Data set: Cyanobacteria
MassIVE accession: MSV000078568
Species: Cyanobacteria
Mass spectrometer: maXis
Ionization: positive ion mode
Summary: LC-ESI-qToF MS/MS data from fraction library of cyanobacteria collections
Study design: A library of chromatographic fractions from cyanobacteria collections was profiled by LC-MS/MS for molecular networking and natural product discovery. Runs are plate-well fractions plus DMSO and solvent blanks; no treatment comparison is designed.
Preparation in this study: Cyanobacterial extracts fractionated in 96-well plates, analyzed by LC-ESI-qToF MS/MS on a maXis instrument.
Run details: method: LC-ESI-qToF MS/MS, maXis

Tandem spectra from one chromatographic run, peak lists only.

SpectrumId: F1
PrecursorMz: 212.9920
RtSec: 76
m_z: [97.996,107.000,115.968,117.006,125.008,133.976,134.976,135.052,137.001,140.156,146.006,147.008,166.955,176.011,194.942,195.133,196.931,201.970]
I: [8,24,8,7,7,13,21,18,48,6,100,7,10,36,7,9,6,7]

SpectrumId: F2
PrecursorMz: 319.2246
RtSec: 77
m_z: [121.080,137.112,144.949,162.942,162.974,164.972,165.195,176.995,180.946,180.987,240.989,241.995,242.981,243.888,257.092,257.976,270.866,304.048]
I: [7,6,7,8,100,6,6,8,5,57,36,5,14,6,7,6,6,6]

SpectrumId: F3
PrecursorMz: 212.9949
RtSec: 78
m_z: [55.921,101.000,107.000,113.888,116.006,125.012,133.979,134.977,135.053,137.002,138.003,138.995,141.051,146.006,147.008,152.952,176.008,195.036]
I: [8,14,24,8,19,9,9,11,48,84,13,9,9,100,21,8,36,9]

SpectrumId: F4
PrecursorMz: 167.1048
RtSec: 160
m_z: [97.033,102.024,105.066,112.016,115.982,116.935,119.023,123.006,123.990,125.988,131.017,131.044,135.036,138.995,140.041,144.028,155.057,167.104]
I: [9,8,8,8,8,9,9,18,10,14,12,18,9,13,8,8,9,100]

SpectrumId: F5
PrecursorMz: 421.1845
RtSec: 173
m_z: [109.103,195.098,196.102,211.067,229.076,240.101,247.085,247.134,249.109,249.144,251.132,265.070,265.145,277.116,307.940,345.161,405.180,419.202]
I: [12,100,21,14,13,11,21,30,16,14,15,10,24,11,11,13,13,14]

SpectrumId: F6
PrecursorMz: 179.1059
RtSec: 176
m_z: [101.004,107.087,114.972,121.066,125.059,128.038,129.039,131.031,133.099,137.108,139.113,145.100,146.050,155.058,158.063,162.117,166.064,179.104]
I: [19,8,8,32,9,14,9,11,13,8,10,14,20,16,8,9,9,100]

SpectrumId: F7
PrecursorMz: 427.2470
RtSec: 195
m_z: [189.013,203.103,204.109,207.138,219.145,221.109,245.114,247.130,248.134,249.109,250.174,265.141,293.149,297.150,334.186,336.698,417.190,425.220]
I: [3,18,5,5,3,5,19,100,21,4,3,6,4,6,4,3,3,3]

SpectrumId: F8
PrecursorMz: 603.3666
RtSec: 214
m_z: [85.980,109.061,165.088,165.131,221.156,229.127,251.055,267.165,313.176,314.178,315.187,316.203,343.171,432.951,478.006,561.682,601.250,601.289]
I: [4,4,5,4,5,4,4,7,100,27,10,6,5,5,4,4,10,5]

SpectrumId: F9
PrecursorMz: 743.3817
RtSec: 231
m_z: [111.051,150.062,215.145,287.085,318.934,326.072,347.184,384.963,397.191,437.193,438.197,439.200,440.196,452.910,460.118,475.178,595.478,741.400]
I: [12,10,10,10,11,10,10,10,11,100,22,16,12,12,10,9,11,10]

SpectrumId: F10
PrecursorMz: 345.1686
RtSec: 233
m_z: [103.042,109.065,111.002,136.049,179.072,189.126,190.094,195.107,207.097,231.129,245.153,263.125,309.194,327.187,329.177,343.148,343.186,345.167]
I: [3,2,3,3,3,5,3,3,3,3,2,5,4,4,3,12,3,100]

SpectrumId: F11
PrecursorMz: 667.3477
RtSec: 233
m_z: [205.086,209.110,213.915,222.161,257.162,284.212,300.146,321.163,329.165,343.155,345.164,346.168,347.217,348.186,452.021,458.024,470.038,650.493]
I: [11,12,12,12,13,12,12,12,23,13,100,26,12,14,14,14,12,12]

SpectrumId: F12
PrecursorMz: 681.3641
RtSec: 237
m_z: [132.022,164.077,207.138,233.109,233.955,237.089,292.925,309.956,316.080,345.167,346.169,359.185,361.153,384.100,408.955,434.013,641.305,665.323]
I: [9,9,8,9,9,10,13,9,12,100,28,10,10,9,11,9,12,10]
